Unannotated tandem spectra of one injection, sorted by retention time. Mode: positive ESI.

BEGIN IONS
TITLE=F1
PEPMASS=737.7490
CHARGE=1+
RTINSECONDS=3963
625.8539 8
674.9741 6
679.9025 21
681.7482 100
692.0759 6
702.0446 9
702.8048 24
719.1509 9
719.9077 91
720.9288 31
END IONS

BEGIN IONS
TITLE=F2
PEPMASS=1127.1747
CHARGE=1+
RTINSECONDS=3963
516.6100 25
524.7252 33
525.7612 26
526.8657 49
540.5292 63
566.7150 75
601.9615 62
602.9969 72
603.7139 63
1109.4578 100
END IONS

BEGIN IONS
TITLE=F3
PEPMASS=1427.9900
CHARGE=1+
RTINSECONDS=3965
575.6781 19
576.8175 26
577.7511 26
578.7467 17
849.7953 18
850.7344 73
851.7273 78
852.7910 100
853.7516 29
878.7900 16
END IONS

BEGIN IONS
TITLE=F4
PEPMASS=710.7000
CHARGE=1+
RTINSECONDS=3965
107.1136 2
242.2507 2
352.3979 2
456.3427 1
483.4599 2
597.4411 6
598.4462 29
651.5128 1
653.5020 9
654.5085 100
END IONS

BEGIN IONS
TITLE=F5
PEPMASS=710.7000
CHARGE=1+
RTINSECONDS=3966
598.6958 2
647.8391 2
652.9213 5
653.7537 17
654.7423 100
655.7802 14
675.9142 3
691.8337 5
692.9113 19
693.8923 5
END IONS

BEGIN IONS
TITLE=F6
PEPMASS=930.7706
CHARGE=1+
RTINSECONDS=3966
575.7628 30
603.7750 22
631.6841 36
868.0383 18
878.0610 34
880.0217 98
895.9412 100
912.1826 39
913.1117 96
914.0354 34
END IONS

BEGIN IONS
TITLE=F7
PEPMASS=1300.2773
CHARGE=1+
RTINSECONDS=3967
573.0525 33
652.2321 32
672.7703 33
721.6717 39
776.8030 33
778.0649 56
1001.8861 26
1143.0792 40
1267.4113 42
1283.4647 100
END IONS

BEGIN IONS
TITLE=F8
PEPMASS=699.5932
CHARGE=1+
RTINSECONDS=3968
269.2991 4
357.3833 45
358.0381 2
375.3627 14
385.4266 3
429.4196 100
430.3369 3
447.4376 2
680.8606 4
681.8015 50
END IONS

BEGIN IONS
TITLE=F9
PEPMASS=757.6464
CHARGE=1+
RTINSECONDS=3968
640.9563 13
645.8741 6
697.9614 11
699.8494 78
701.9139 14
712.9039 8
722.1426 11
739.0381 20
739.9879 100
741.0238 9
END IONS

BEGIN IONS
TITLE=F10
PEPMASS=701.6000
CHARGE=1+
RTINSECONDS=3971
357.3566 37
358.3858 43
359.3950 29
375.3564 11
376.3802 17
429.4394 53
430.4217 100
431.4064 66
682.7947 70
683.7931 70
END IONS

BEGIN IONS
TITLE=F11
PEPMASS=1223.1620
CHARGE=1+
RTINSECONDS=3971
525.8099 17
526.7810 37
612.5864 7
648.6124 6
696.9349 15
697.9506 80
698.9940 100
700.0254 37
815.0966 7
1205.3518 18
END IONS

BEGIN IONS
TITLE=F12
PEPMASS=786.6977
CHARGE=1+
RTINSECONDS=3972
184.1750 100
185.2014 6
364.4048 19
392.4631 17
424.7142 6
700.0046 14
700.8826 81
731.8081 17
768.9934 29
770.0533 73
END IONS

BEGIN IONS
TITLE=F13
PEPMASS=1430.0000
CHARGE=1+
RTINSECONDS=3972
837.8185 53
844.3137 47
850.9208 41
851.8162 52
853.0297 100
853.9387 82
855.9064 64
1275.3950 36
1288.5852 39
1412.6997 36
END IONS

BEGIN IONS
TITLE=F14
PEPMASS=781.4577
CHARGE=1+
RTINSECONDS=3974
340.1444 48
406.2635 8
408.4880 6
693.8651 6
707.7609 6
725.9358 26
761.9502 6
763.0762 23
763.9966 46
764.6906 100
END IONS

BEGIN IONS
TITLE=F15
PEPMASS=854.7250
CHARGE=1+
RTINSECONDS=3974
475.6535 4
598.8205 8
699.8531 100
713.8295 51
743.0034 9
795.8148 8
796.9963 5
811.7958 5
836.3179 7
837.1371 26
END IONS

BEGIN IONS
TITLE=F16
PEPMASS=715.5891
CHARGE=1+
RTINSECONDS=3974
95.0856 1
97.1013 3
102.9849 33
109.1013 2
111.1170 2
120.9955 100
123.1168 1
193.0163 11
END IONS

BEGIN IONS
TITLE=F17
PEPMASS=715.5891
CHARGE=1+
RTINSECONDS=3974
193.0373 9
211.1474 9
251.2399 4
373.2801 56
444.7911 6
445.4341 35
463.4353 100
658.7632 4
659.8357 4
697.8625 12
END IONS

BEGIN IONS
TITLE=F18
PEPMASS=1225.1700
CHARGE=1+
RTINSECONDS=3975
625.6818 20
638.7864 34
640.7661 29
699.9049 100
700.9613 23
834.9656 20
872.5317 41
958.0372 21
1207.5024 38
1208.6422 21
END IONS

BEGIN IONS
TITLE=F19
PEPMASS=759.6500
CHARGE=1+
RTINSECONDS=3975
184.1714 19
281.3006 7
700.0651 8
700.9384 12
701.9392 37
714.0100 7
724.0201 9
741.1667 25
742.0029 100
743.0699 8
END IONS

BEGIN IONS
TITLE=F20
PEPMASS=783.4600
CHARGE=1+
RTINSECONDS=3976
340.1740 20
342.2540 24
723.7205 24
724.7241 15
725.8862 8
726.8466 20
727.8311 13
765.1487 42
766.0685 100
766.7029 71
END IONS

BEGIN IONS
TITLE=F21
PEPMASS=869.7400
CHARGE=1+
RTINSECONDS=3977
184.1703 100
587.7454 10
613.7821 8
684.9138 5
700.0427 6
700.8413 9
812.0956 4
813.8761 5
851.9460 68
852.7709 7
END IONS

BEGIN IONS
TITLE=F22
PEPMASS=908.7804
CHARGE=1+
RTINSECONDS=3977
210.2257 29
524.7770 100
525.7733 38
551.6842 22
589.7219 33
753.9069 29
829.9573 29
857.9634 89
874.0004 43
891.0459 91
END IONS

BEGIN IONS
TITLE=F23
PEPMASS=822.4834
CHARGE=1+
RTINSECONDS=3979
523.7527 30
548.7939 32
551.7975 18
744.0931 19
762.9899 24
764.1534 25
766.9050 49
804.1185 76
805.0535 100
805.8674 24
END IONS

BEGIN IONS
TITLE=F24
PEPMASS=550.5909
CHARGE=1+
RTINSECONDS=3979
95.0857 1
97.1013 1
109.1013 1
284.2948 52
294.3154 5
296.3311 5
300.3260 2
312.3266 1
532.5819 4
550.5855 100
END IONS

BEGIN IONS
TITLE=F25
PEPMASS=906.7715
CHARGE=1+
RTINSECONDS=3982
577.7163 36
589.8108 18
615.7366 18
751.9059 9
854.0813 19
856.0085 100
871.9929 60
873.1228 12
888.2479 10
889.1368 39
END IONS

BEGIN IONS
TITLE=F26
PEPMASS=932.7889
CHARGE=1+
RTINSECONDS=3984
549.6793 8
577.7996 7
603.8193 13
615.7178 15
880.0261 17
882.0229 100
898.0286 52
899.0991 9
914.9265 40
916.0219 7
END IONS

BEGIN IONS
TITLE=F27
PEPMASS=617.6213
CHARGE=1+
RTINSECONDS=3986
281.3483 7
421.5083 9
491.6788 8
533.7271 9
547.7840 8
559.6913 8
561.7089 11
571.8047 7
581.7845 8
599.8142 100
END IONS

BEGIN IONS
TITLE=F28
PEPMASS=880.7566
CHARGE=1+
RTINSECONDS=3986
551.7427 41
577.7732 26
578.6954 25
579.7443 29
589.7431 47
739.7621 25
829.9399 43
846.1046 48
862.0563 32
862.9840 100
END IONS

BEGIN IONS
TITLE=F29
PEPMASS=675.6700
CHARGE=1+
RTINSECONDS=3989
615.7805 5
617.8413 5
618.8172 14
619.7806 67
629.8507 13
639.9041 8
644.0742 3
656.9006 16
657.8626 100
658.8502 12
END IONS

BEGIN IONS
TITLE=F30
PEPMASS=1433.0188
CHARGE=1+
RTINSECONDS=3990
769.9900 57
800.5984 56
840.0365 60
869.6775 65
1079.0358 54
1160.9009 57
1329.8281 64
1372.5392 78
1397.4019 87
1415.6608 100
END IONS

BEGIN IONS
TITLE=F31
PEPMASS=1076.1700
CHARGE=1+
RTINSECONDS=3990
524.7990 100
525.7830 62
526.7841 19
527.6689 1
550.8148 49
551.8234 76
552.8065 92
553.9418 2
1058.1271 2
END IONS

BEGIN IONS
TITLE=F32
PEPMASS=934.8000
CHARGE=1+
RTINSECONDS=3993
577.7301 50
589.6948 35
615.6998 45
757.9916 10
853.9872 40
855.9387 15
872.0386 38
884.0491 16
899.9761 23
917.0973 100
END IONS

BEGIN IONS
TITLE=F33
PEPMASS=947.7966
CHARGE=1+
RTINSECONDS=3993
550.7764 16
872.0696 14
884.3632 7
887.3671 6
888.0619 10
890.0929 15
913.1084 6
929.3058 28
930.0985 100
930.9154 8
END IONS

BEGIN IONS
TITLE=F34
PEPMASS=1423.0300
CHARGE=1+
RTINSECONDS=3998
573.7845 40
576.7112 100
821.7615 54
822.7069 48
847.7554 100
848.8635 89
849.7076 76
850.7834 78
875.7947 34
876.7379 36
END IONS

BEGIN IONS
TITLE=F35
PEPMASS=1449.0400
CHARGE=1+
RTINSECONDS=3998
847.8356 31
848.8616 28
855.7561 42
871.8816 33
872.8135 52
873.6862 100
874.8083 60
875.7546 28
876.6788 28
899.7770 29
END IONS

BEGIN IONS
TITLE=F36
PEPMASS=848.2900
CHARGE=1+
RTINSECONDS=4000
149.0448 60
167.0555 26
184.0731 21
221.0840 100
223.0805 23
225.0428 77
226.0434 21
239.0946 60
295.1034 24
299.0615 38
END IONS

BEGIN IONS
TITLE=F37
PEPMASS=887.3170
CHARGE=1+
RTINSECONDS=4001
575.7488 18
587.7606 16
638.9778 10
827.0581 20
828.1951 12
829.1396 16
852.4230 9
869.0548 100
870.0836 69
871.1094 14
END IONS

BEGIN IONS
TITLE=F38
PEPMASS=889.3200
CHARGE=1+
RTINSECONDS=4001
575.7285 18
577.6853 28
589.8011 26
615.8033 26
775.0104 44
829.1162 17
853.9963 24
871.1116 72
872.0909 100
873.0806 26
END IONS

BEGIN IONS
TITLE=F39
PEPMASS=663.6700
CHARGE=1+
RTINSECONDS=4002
551.4377 14
605.9063 2
607.5779 100
608.5463 2
627.8968 3
636.0191 2
644.8553 9
645.8998 28
646.8998 10
END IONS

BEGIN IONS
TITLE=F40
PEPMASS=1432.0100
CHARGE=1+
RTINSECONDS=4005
798.1378 59
801.8435 87
824.0276 36
1067.3364 46
1254.4736 36
1323.2231 42
1334.5157 47
1371.6912 65
1388.7266 66
1414.8004 100
END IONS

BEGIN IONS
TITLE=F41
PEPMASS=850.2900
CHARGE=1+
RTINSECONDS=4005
149.0448 84
221.0843 91
222.0843 39
223.0811 44
225.0426 100
226.0424 44
227.0392 64
239.0943 53
299.0616 30
301.0597 37
END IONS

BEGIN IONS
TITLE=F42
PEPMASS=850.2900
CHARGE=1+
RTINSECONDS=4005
221.2409 52
223.1756 42
295.1905 70
297.3109 57
369.3466 46
371.2864 85
575.7681 76
576.7133 62
832.1100 41
833.2767 100
END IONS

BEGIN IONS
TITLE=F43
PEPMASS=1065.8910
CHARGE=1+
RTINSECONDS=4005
433.4681 6
456.4568 5
473.5639 9
505.5134 56
539.8765 4
561.6525 22
825.9515 8
994.0358 13
1017.0994 4
1034.1205 100
END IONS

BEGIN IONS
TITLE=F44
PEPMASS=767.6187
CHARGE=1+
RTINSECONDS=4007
513.5620 11
636.9553 14
650.9888 20
693.5966 14
709.8724 11
710.7627 14
711.7537 95
749.0243 39
749.9060 100
750.7786 19
END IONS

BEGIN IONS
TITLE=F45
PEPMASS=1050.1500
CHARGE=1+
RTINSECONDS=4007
268.3003 2
269.3027 1
296.3314 1
445.3188 15
473.3498 4
501.3828 2
507.5710 2
524.5758 52
525.5795 100
526.5831 52
END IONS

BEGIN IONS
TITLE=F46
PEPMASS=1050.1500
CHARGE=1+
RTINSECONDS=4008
445.4824 4
524.7821 58
525.7707 100
526.7362 38
527.3729 2
END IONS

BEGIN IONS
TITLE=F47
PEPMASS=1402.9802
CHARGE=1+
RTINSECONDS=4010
795.7968 45
843.4686 47
978.9697 93
1032.6017 75
1094.3276 63
1203.3770 100
1291.3541 43
1301.3271 50
1385.7150 66
1386.7463 58
END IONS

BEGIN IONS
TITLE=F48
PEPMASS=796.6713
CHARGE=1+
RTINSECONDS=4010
629.7660 8
655.8702 23
709.9911 22
739.0421 8
740.9579 24
751.8351 23
763.7782 21
778.2520 14
778.9955 100
779.9294 11
END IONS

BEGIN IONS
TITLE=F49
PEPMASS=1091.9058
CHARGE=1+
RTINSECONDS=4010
433.4806 5
473.5094 9
487.5454 6
488.5317 5
505.5284 53
587.7419 27
825.8823 7
1020.1232 14
1043.1554 5
1060.1771 100
END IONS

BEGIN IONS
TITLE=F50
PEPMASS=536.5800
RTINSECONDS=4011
281.1760 9
503.2686 19
517.7216 7
519.0834 100
519.8476 10
END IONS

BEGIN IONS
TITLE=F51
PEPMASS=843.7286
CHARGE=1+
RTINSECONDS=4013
184.1165 100
658.1230 2
658.8132 13
767.9961 2
784.0018 1
786.1382 1
808.1415 1
812.0686 1
825.9473 51
END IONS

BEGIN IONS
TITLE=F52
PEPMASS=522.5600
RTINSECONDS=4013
504.7247 100
END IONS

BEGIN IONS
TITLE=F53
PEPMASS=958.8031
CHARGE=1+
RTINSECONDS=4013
575.7137 10
577.7267 11
603.8044 12
641.7285 23
905.9858 29
908.0298 100
923.2256 10
924.1392 65
940.4033 22
941.1318 51
END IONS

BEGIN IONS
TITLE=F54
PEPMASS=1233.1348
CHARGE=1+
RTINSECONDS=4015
524.6987 36
622.6945 31
646.5872 34
671.6645 33
680.9258 49
681.8832 58
683.0217 65
1173.5686 35
1201.3018 42
1215.3224 100
END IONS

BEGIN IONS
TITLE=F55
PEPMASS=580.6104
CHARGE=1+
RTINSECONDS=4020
481.7668 10
519.7631 29
520.7838 8
545.8189 10
550.8371 6
561.7972 22
562.8066 100
563.7884 45
END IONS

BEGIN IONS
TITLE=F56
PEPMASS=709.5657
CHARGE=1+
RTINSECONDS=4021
95.0856 1
97.1012 1
109.1011 1
352.3923 2
356.3886 1
485.3179 3
541.3796 33
597.4431 100
653.5050 83
690.7474 1
END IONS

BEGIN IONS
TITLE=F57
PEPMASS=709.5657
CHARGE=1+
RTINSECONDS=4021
578.8157 1
597.6936 2
653.7440 100
654.6389 3
690.9166 5
691.8815 6
692.8287 1
END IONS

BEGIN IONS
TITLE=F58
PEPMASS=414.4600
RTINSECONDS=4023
282.3154 27
283.3190 73
284.3258 31
285.3342 32
286.3379 9
300.3258 37
301.3293 100
302.3326 30
369.4285 5
414.4578 95
END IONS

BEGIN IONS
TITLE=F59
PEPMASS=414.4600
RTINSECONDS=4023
100.1181 100
142.1539 43
287.2742 56
297.7402 42
303.3732 64
411.9902 77
END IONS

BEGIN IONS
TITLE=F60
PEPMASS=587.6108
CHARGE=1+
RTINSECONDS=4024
149.1821 4
167.1741 5
191.2317 9
529.7374 10
530.7668 12
531.6364 18
551.8566 6
568.8615 6
569.7693 100
570.7259 4
END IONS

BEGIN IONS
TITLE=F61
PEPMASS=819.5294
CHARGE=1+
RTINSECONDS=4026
184.1267 30
322.2032 50
446.4420 18
633.8217 14
634.8619 52
763.9158 20
788.0391 12
801.1079 75
802.0204 100
802.7244 74
END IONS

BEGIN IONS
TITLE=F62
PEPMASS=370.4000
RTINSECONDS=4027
160.0316 8
194.9700 40
203.2479 10
259.2295 8
269.1012 8
295.3564 21
311.1467 11
329.1647 87
335.3978 8
353.3380 100
END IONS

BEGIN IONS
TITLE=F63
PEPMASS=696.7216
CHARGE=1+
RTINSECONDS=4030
482.6536 9
636.8343 5
640.6852 5
650.9391 6
660.8682 3
661.9253 4
662.9438 5
677.9688 7
678.9337 100
679.8586 7
END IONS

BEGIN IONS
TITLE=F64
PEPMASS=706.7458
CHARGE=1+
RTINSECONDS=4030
95.0855 3
97.1012 3
111.1173 2
123.1168 2
184.0733 100
356.3896 2
385.2361 2
398.3996 3
688.6874 6
706.7411 45
END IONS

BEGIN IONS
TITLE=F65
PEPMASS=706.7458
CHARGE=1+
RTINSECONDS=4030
184.0954 24
643.8481 5
646.7880 5
648.8632 49
650.8599 5
660.9126 5
670.8604 5
687.9152 47
688.9209 100
689.8560 37
END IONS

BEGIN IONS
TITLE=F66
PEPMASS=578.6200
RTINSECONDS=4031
265.3158 15
480.6878 50
519.8199 11
520.7579 9
521.6924 14
522.6653 9
543.7924 12
559.8235 49
560.7864 100
561.7595 33
END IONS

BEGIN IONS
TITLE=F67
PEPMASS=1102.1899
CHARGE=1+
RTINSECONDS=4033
473.7246 16
501.7654 19
524.9634 15
538.8966 23
550.8322 97
551.8341 39
552.8630 100
564.8601 39
578.9425 31
1084.4064 14
END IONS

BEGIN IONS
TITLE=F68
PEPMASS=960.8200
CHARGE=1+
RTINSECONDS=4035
577.7566 55
603.7590 22
643.8364 35
882.0593 23
908.1154 32
910.0500 100
926.1216 97
927.0964 18
943.1267 84
944.1315 60
END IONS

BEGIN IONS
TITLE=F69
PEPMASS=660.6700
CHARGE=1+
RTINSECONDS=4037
293.0883 6
602.8320 1
624.8428 1
630.8935 15
642.0745 9
642.8928 100
643.9334 2
END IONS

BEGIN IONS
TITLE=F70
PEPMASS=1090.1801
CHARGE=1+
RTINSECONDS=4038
282.3155 11
296.3311 28
300.3257 8
487.3658 9
538.5914 99
539.5947 15
540.5986 8
550.5912 9
551.5948 16
552.6067 100
END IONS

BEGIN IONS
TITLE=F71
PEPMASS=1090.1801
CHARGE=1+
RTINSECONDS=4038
487.5589 6
524.7651 6
538.7952 100
539.7800 24
540.7526 6
550.7982 17
551.8192 25
552.7812 94
553.5627 5
566.7727 7
END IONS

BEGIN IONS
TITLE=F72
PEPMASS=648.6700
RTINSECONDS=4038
535.7014 5
590.8372 11
592.7997 16
612.8094 14
616.8024 9
618.9179 5
620.8282 35
630.1420 7
630.8497 100
631.8122 15
END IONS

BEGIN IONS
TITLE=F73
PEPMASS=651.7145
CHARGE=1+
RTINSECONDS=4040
231.2045 34
273.2753 21
564.7500 14
591.7475 6
605.8491 6
606.8733 6
621.8745 9
632.9002 32
633.8555 100
634.8539 35
END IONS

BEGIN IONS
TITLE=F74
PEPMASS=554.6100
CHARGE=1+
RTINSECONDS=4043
535.9600 100
537.0108 3
END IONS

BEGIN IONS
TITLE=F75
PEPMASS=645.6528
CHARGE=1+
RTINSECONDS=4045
463.6962 10
477.7269 9
505.6898 8
519.7232 9
547.6605 8
561.7710 10
587.7578 9
609.8825 10
626.9090 9
627.8669 100
END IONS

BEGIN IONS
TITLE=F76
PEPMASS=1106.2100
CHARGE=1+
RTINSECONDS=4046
296.3310 4
297.3341 3
535.5975 2
552.6072 49
553.6105 100
554.6140 50
END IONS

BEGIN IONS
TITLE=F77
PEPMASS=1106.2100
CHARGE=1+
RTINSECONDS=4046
552.9022 52
553.8467 100
554.7764 50
555.6401 3
END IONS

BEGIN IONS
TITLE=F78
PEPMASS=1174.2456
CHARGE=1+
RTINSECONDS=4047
106.9168 6
258.2654 4
267.2680 73
295.2987 6
323.3306 61
445.0106 4
450.5003 5
513.1030 4
552.6072 97
622.6923 100
END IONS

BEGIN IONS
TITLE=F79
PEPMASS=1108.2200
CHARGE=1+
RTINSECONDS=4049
297.3337 4
298.3385 3
443.2391 1
524.5765 3
536.5947 2
552.6072 19
553.6109 63
554.6144 100
555.6174 65
556.6196 14
END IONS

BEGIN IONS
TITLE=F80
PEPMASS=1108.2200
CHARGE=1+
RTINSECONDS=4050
552.8524 16
553.8511 66
554.8425 100
555.8304 67
556.8326 19
END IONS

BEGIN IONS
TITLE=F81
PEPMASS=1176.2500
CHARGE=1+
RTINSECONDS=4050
267.3080 2
324.3936 2
552.7706 13
553.7650 13
554.7682 7
622.8737 41
623.8619 100
624.8624 68
END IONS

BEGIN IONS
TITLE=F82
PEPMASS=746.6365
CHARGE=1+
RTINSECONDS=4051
184.1235 8
540.6131 1
552.7753 100
553.4830 5
605.7296 19
685.9269 2
686.9773 1
727.9697 5
728.9445 10
729.8955 2
END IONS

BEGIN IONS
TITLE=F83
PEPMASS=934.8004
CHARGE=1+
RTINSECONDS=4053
577.7335 17
605.8531 30
615.7588 19
617.7715 19
643.7947 17
882.0059 34
884.0381 82
900.0359 84
916.2133 27
917.1090 100
END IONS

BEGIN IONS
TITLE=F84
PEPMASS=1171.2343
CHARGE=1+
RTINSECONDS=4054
543.5262 67
553.8590 72
570.6676 71
610.4537 59
612.6562 54
618.8533 65
619.9221 77
1073.2584 52
1111.3844 59
1153.3079 100
END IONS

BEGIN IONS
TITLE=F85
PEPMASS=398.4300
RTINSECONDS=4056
118.1227 1
282.3156 6
300.3258 100
310.3462 3
328.3571 76
398.4352 14
END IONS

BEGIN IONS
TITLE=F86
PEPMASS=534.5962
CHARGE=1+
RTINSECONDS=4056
256.7289 5
284.7406 100
295.0309 3
313.8406 2
324.7724 11
352.8144 5
492.4957 2
508.0215 2
518.0319 5
519.5715 2
END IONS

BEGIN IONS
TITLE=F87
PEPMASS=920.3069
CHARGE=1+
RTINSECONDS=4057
149.0449 59
167.0555 22
221.0843 100
225.0430 93
239.0949 62
281.0514 27
295.1032 29
299.0618 51
355.0702 14
369.1216 10
END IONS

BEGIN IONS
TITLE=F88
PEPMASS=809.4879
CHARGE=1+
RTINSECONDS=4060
340.0938 67
416.9720 10
436.3951 7
552.9763 9
749.7686 19
750.7505 19
753.9142 19
790.9205 21
792.0953 100
792.7354 79
END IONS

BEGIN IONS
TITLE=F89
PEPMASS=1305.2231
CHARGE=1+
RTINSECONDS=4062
552.7536 100
585.6823 24
672.7915 27
744.0945 37
752.9419 45
754.1923 57
811.1510 37
1014.9957 25
1273.4241 62
1287.5267 100
END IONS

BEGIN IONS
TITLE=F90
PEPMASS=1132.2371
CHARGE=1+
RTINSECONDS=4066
503.6091 4
527.5708 18
529.6053 8
552.7917 76
553.9099 5
571.7042 6
579.9679 5
580.8445 100
1100.2355 6
1114.3893 6
END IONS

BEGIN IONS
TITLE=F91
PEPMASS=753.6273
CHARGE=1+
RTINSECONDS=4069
585.4429 8
641.5051 100
696.5496 1
697.5678 50
753.6311 16
END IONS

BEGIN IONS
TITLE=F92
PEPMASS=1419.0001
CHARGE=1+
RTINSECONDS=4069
820.8953 43
846.8251 43
848.8311 88
870.0079 48
1099.4875 47
1135.2550 58
1288.2037 37
1362.5552 73
1402.8938 42
1403.6149 100
END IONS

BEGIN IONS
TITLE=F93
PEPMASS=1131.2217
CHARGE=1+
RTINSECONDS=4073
501.5480 8
544.7848 6
545.6463 5
552.7825 85
553.7615 78
554.6454 6
570.6250 7
578.8839 99
579.8099 100
1113.3420 7
END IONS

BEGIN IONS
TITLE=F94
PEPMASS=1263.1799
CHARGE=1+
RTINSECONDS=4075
540.7604 17
552.8132 100
603.9663 29
702.6459 25
710.9081 48
711.8602 70
1023.1827 17
1133.5754 15
1151.5062 19
1245.5112 70
END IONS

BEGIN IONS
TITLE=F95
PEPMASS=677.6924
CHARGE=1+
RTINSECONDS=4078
594.9222 2
618.9268 1
620.9886 3
642.8787 2
643.9397 3
649.9325 2
651.0244 2
660.0812 3
660.9668 100
661.9262 22
END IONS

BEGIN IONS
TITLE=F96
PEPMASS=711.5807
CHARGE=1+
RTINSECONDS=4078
543.3959 12
580.6390 3
599.4587 100
655.5212 34
711.5856 6
END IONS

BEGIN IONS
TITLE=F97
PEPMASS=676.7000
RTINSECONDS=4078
616.9932 3
618.7930 6
620.9117 11
640.9764 6
641.9403 14
644.9520 9
648.9944 10
657.8492 6
658.9033 78
659.8728 100
END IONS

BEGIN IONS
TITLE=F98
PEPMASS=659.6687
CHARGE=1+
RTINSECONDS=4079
449.6771 9
491.6896 7
519.7094 7
533.7008 8
575.8031 7
601.7762 7
603.8337 9
623.9253 9
641.2325 8
641.9169 100
END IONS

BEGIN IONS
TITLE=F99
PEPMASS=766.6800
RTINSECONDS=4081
494.6518 100
520.6680 29
521.6639 49
522.6932 50
523.6849 58
548.6923 41
549.6951 49
577.7466 22
748.9683 21
749.8850 58
END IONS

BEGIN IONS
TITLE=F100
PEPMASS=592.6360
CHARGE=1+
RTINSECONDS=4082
573.8047 21
574.8533 100
575.8541 29
END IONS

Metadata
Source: Homo sapiens
Acquired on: LTQ Orbitrap Velos
Study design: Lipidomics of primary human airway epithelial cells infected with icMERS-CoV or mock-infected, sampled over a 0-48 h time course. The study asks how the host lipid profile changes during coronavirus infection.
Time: 36 h
Treatment: icMERS-CoV infection
Method: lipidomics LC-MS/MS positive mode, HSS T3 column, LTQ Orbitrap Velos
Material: primary human airway epithelial cells
Project: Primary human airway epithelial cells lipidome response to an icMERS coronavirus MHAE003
